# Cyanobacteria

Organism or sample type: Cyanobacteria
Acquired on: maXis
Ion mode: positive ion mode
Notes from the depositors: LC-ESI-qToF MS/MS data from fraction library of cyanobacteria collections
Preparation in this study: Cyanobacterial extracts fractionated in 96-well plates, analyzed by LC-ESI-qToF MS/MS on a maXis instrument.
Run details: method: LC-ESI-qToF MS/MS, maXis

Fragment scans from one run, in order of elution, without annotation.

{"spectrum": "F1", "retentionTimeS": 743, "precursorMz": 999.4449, "msms": [[159.050,10.8],[227.068,11.1],[345.193,10.8],[423.521,9.2],[431.147,9.7],[494.811,10.4],[521.422,8.7],[522.857,16.4],[657.519,8.1],[659.786,9.0],[811.874,10.4],[860.138,9.0],[863.927,100.0],[864.926,56.3],[865.932,20.8],[931.968,14.3],[932.947,12.4],[954.975,9.9]]}

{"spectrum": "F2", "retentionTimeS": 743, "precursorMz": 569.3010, "msms": [[91.025,26.0],[159.043,36.3],[173.165,22.3],[211.054,22.3],[212.177,20.0],[227.065,100.0],[237.106,25.6],[246.279,24.2],[271.306,21.4],[295.080,36.3],[363.111,39.1],[431.137,31.6],[499.166,20.0],[526.492,20.5],[534.131,20.0],[566.617,20.5],[566.912,52.6],[567.600,22.3]]}

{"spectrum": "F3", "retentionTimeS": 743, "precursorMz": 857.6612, "msms": [[207.210,27.5],[227.066,41.3],[253.200,26.5],[301.364,33.7],[421.415,26.5],[431.123,34.7],[495.817,29.1],[556.515,27.1],[583.544,100.0],[607.554,62.7],[645.826,30.1],[755.955,34.7],[854.139,31.6],[855.021,43.4],[855.158,46.9],[855.915,42.4],[856.093,27.5],[856.156,29.1]]}

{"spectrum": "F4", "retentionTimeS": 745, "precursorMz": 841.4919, "msms": [[159.041,21.6],[227.064,74.9],[291.340,31.6],[293.361,21.1],[377.455,36.7],[431.132,29.4],[567.170,19.8],[585.738,24.1],[587.759,24.1],[615.804,100.0],[616.810,77.4],[635.198,20.3],[703.215,24.9],[771.875,19.8],[803.095,20.3],[837.892,23.9],[838.900,49.2],[839.905,32.4]]}

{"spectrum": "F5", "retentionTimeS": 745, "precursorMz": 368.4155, "msms": [[159.049,63.1],[165.096,87.7],[181.172,66.7],[201.135,100.0],[218.152,64.9],[292.367,96.5],[301.332,63.1],[323.306,71.9],[327.319,61.4],[352.159,79.0],[368.412,68.4]]}

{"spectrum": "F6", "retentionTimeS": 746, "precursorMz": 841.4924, "msms": [[159.041,18.1],[227.064,56.9],[293.355,20.8],[377.454,36.0],[499.162,19.4],[547.746,21.1],[567.176,36.5],[585.739,18.6],[586.737,17.6],[615.799,100.0],[616.811,41.7],[617.823,36.5],[703.219,16.4],[743.965,17.4],[744.963,16.9],[837.892,40.9],[838.899,31.6],[839.912,45.8]]}

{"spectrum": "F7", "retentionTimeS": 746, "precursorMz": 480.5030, "msms": [[177.205,97.0],[196.201,92.5],[318.276,79.1],[329.038,65.6],[331.236,59.7],[409.319,67.2],[441.513,100.0],[442.517,67.2],[444.534,59.7],[445.508,76.1],[462.733,53.7],[477.385,56.7],[477.466,55.2],[477.517,47.7],[478.490,77.6],[478.778,53.7],[480.499,61.2]]}

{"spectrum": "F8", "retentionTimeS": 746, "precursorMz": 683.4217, "msms": [[227.068,94.2],[263.273,50.5],[343.392,40.8],[405.411,40.8],[479.449,42.7],[481.385,41.8],[493.193,46.6],[510.584,51.5],[546.126,50.5],[574.711,50.5],[582.610,45.6],[613.647,58.3],[616.866,44.7],[640.926,41.8],[648.743,42.7],[667.819,49.5],[680.737,48.6],[681.719,100.0]]}

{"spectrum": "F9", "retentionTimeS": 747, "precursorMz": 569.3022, "msms": [[155.148,24.1],[159.045,56.7],[227.067,89.2],[276.277,21.7],[294.859,21.7],[295.085,36.5],[301.321,22.2],[363.115,100.0],[431.124,58.6],[433.472,24.1],[436.714,28.1],[455.442,23.6],[483.413,22.7],[515.511,23.6],[566.670,23.2],[566.903,29.6],[567.184,30.5],[567.580,35.9]]}

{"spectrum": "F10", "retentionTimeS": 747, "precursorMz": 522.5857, "msms": [[122.161,31.3],[183.051,20.7],[232.245,21.1],[244.734,18.9],[359.319,18.5],[376.440,25.6],[383.399,23.3],[443.745,18.5],[459.165,17.6],[480.750,100.0],[480.817,18.9],[481.758,29.1],[493.073,19.8],[502.111,26.9],[519.580,20.3],[520.102,18.1],[520.261,21.1],[520.832,30.4]]}

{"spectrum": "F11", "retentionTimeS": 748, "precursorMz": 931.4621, "msms": [[213.209,5.5],[227.068,10.9],[334.103,5.8],[433.513,5.3],[455.537,7.1],[494.822,7.5],[495.815,6.4],[565.567,17.4],[583.543,10.5],[584.550,11.0],[609.571,6.4],[863.922,100.0],[864.931,49.2],[865.926,21.4],[866.923,6.4],[866.957,7.1],[929.083,5.5],[929.209,6.5]]}

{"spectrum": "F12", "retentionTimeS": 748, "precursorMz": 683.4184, "msms": [[159.043,53.1],[175.031,38.1],[218.213,39.8],[227.058,36.3],[270.280,58.4],[301.279,39.0],[353.252,38.1],[364.106,40.7],[371.411,44.3],[440.360,54.9],[448.132,39.0],[468.650,39.0],[529.521,36.3],[547.629,38.1],[566.694,38.1],[650.152,39.8],[663.784,46.9],[681.719,100.0]]}

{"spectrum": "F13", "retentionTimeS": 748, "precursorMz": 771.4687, "msms": [[159.046,33.5],[227.066,100.0],[295.084,17.3],[301.366,21.8],[363.106,44.0],[399.386,18.1],[431.128,50.8],[432.122,16.9],[433.127,17.7],[494.814,37.9],[499.152,38.3],[502.165,16.5],[567.165,28.2],[623.745,17.3],[635.190,21.0],[703.203,24.2],[767.542,18.1],[767.896,17.7]]}

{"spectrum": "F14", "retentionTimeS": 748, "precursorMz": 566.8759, "msms": [[130.046,15.5],[159.042,38.7],[197.091,17.3],[227.068,100.0],[295.085,38.7],[301.359,17.3],[363.112,55.0],[364.116,21.4],[401.481,14.8],[431.131,34.3],[493.798,14.4],[520.837,18.1],[522.825,26.2],[530.794,14.4],[532.625,15.1],[563.662,14.8],[563.865,18.1],[565.331,14.8]]}

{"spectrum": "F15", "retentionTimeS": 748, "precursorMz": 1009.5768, "msms": [[218.236,30.8],[227.066,37.8],[301.338,30.8],[350.412,29.7],[363.118,54.6],[435.516,30.8],[449.519,29.7],[489.562,44.8],[507.595,47.1],[508.577,27.9],[530.827,27.9],[551.638,32.6],[614.654,32.6],[811.863,100.0],[839.901,34.3],[864.942,39.5],[944.001,57.0],[1007.287,30.8]]}

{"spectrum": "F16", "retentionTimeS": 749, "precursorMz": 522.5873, "msms": [[107.125,73.4],[159.049,54.4],[254.191,59.5],[331.007,55.7],[386.464,62.0],[413.480,59.5],[435.450,62.0],[436.705,51.9],[453.388,57.0],[455.524,57.0],[467.496,51.9],[480.655,53.2],[480.757,100.0],[504.557,83.6],[519.571,60.8],[519.633,59.5],[519.684,51.9],[520.844,88.6]]}

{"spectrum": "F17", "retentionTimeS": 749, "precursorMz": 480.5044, "msms": [[137.183,100.0],[149.102,80.8],[209.045,78.7],[209.146,85.1],[235.285,97.9],[259.208,95.8],[333.321,87.2],[372.355,74.5],[393.411,87.2],[398.345,83.0],[409.399,89.4],[413.434,53.2],[419.401,78.7],[428.703,87.2],[441.516,76.6],[454.668,83.0],[477.549,80.8],[478.554,74.5]]}

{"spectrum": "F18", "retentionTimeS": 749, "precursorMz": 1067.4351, "msms": [[123.104,10.7],[159.041,20.3],[227.066,13.6],[294.369,10.2],[346.200,10.6],[353.286,11.5],[363.106,10.0],[558.820,9.0],[863.924,100.0],[864.923,28.0],[865.927,30.5],[866.930,10.0],[931.947,20.3],[932.950,12.5],[936.254,9.6],[999.992,10.9],[1021.972,12.3],[1064.472,9.6]]}

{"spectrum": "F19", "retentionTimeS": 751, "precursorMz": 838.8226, "msms": [[159.042,10.0],[227.066,41.8],[293.356,12.2],[295.089,23.1],[341.216,11.1],[363.107,44.5],[364.115,12.8],[377.454,25.8],[431.130,28.6],[579.572,21.0],[603.578,13.9],[615.802,100.0],[616.810,31.6],[617.805,20.7],[635.187,11.5],[703.209,32.4],[771.239,18.4],[836.969,10.0]]}
